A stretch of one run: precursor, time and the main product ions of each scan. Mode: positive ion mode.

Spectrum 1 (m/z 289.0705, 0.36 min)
strong (>30%): 289.0683 271.0596 243.0648
medium (5-30%): 215.0697 257.0803 245.0802 275.0906 272.0623 113.0595 227.0698

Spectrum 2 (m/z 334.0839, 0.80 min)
strong (>30%): 293.0576 288.0522 270.0417
medium (5-30%): 311.0681 158.9737 294.0622 252.0302 257.0804 289.0553 176.9840

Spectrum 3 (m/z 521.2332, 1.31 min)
strong (>30%): 281.1326
medium (5-30%): 205.0856 388.1620 152.0563 282.1366 206.0894 389.1643 485.3560 263.0896
weak (<5%): 245.0791

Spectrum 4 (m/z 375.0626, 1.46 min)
strong (>30%): 311.0205 334.0363 236.9840 218.9734 293.0099 352.0469 274.9996
medium (5-30%): 312.0236 335.0400 316.0260

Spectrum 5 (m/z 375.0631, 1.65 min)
strong (>30%): 311.0207 334.0364 236.9840 218.9735 293.0101 352.0470 274.9995
medium (5-30%): 238.9632 260.0003 256.9717

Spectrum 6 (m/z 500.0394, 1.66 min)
strong (>30%): 364.0016 116.1066 426.0013 261.0720
medium (5-30%): 500.0373 231.9816 147.0433 221.0111 236.9840 353.0598

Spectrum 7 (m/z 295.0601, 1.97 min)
strong (>30%): 295.0604 231.0988
medium (5-30%): 136.0755 258.0838 276.0944 259.0940 241.0855
weak (<5%): 230.0891 232.1022 277.1049

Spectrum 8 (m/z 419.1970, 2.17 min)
strong (>30%): 249.1066 205.0804
medium (5-30%): 237.1066 419.2007 161.0544 250.1085
weak (<5%): 206.0834 149.0592 193.0798

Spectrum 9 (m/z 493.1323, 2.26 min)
strong (>30%): 287.0386 211.0075 269.0282 401.0851 419.0957
medium (5-30%): 493.1322 285.0225 267.0800 135.0438 345.0591

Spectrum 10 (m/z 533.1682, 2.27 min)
strong (>30%): 309.0637
medium (5-30%): 281.0689 327.0741 263.0584 299.0794 310.0671
weak (<5%): 131.0013 487.1624 350.0900 209.0116

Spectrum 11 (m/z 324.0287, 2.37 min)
strong (>30%): 135.0438 261.0203 297.0412
medium (5-30%): 279.0310 187.0749 146.9738 239.9708 205.0853 234.9688 260.0114

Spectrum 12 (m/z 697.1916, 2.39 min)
strong (>30%): 261.0203 473.0881 279.0307 297.0413 135.0438
medium (5-30%): 503.1357 204.9941 455.0770 474.0911 206.9736

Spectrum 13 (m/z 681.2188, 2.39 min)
strong (>30%): 457.1155 281.0688 409.0945 279.0533 263.0584 439.1049 475.1263
medium (5-30%): 299.0793 297.0636 128.9855

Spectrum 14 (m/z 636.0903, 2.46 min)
strong (>30%): 319.0404 204.9942 318.0327 443.0414 135.0438 398.0437
medium (5-30%): 203.9863 221.9969 334.0276 381.0411

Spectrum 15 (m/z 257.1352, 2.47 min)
strong (>30%): 163.0723 217.0467 151.0724 195.0986 165.0880
medium (5-30%): 135.0438 181.0829 133.0646 164.1066 225.1089

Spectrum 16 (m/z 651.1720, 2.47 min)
strong (>30%): 457.1157 281.0689 409.0945 439.1051 263.0585
medium (5-30%): 475.1263 299.0793 131.0013 149.0118 279.0536

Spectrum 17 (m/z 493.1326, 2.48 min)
strong (>30%): 211.0076 287.0387 269.0283 401.0854 419.0960 493.1321
medium (5-30%): 345.0594 285.0224 135.0438 346.0614

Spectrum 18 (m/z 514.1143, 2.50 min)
strong (>30%): 261.0202 473.0880 135.0438 297.0411
medium (5-30%): 279.0307 146.9736 428.0539 455.0772 474.0910 204.9940

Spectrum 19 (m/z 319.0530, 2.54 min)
strong (>30%): 135.0439
medium (5-30%): 269.0328 287.0435 225.0429 297.0258 207.0326 261.0203 133.0645 136.0474 204.9944

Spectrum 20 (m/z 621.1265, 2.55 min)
strong (>30%): 269.0328 427.0690 445.0796 287.0433 225.0430 207.0325
medium (5-30%): 221.0117 251.0221 239.0224 468.0953

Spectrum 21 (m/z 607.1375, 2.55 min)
strong (>30%): 325.1007 211.0542
medium (5-30%): 307.0902 193.0436 326.1036 135.0438 369.0905
weak (<5%): 431.0910 351.0791 348.1166

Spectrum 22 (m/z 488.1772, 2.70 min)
strong (>30%): 356.1345 205.0856 152.0564
medium (5-30%): 187.0751 282.0643 254.0695 357.1376 135.0438 238.0747 300.0747

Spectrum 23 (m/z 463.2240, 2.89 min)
strong (>30%): 249.1066
medium (5-30%): 205.0805 237.1066 463.2239 250.1093

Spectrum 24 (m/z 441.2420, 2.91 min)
strong (>30%): 195.0986 165.0880 153.0880 183.0986
medium (5-30%): 151.0724 227.1249 345.1631 181.0828 139.0724 196.1019

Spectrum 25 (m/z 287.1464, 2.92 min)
strong (>30%): 163.0723 113.0595
medium (5-30%): 181.0830 151.0725 225.1091 195.1129 195.0982 259.0598 165.0880
weak (<5%): 247.0951

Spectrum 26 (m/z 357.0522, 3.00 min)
strong (>30%): 316.0257 311.0204 334.0363
medium (5-30%): 293.0096 357.0539 317.0280 277.9868 274.9987 205.0855 263.9710

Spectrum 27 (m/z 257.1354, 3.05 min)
strong (>30%): 165.0880 151.0724 183.0204 195.0985
medium (5-30%): 75.0440 169.0047 211.0958 239.0464 184.0238 170.0485

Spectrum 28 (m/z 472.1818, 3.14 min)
strong (>30%): 205.0856 136.0616 192.0877
medium (5-30%): 187.0751 206.0890 324.1293 159.0801 145.0645
weak (<5%): 147.0438 472.1840

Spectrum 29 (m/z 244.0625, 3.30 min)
strong (>30%): 171.0015 169.0224
medium (5-30%): 172.0049 197.0535 160.0879 225.0483 207.0378 170.0258 132.0567 185.0591

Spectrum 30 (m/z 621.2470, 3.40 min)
strong (>30%): 261.1065 259.0572 323.1429 337.1586
medium (5-30%): 385.1797 262.1093
weak (<5%): 260.0600 338.1610 293.1323 324.1460

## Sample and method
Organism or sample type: Alternaria
MS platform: Q Exactive
Preparation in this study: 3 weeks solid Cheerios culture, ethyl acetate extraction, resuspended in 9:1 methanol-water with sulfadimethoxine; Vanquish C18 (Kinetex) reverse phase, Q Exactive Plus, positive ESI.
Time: 3 weeks
Extract: ethyl acetate
Material: fungal culture extract
Method: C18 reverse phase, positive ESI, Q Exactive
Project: Chemical and Genetic Fungal Diversity
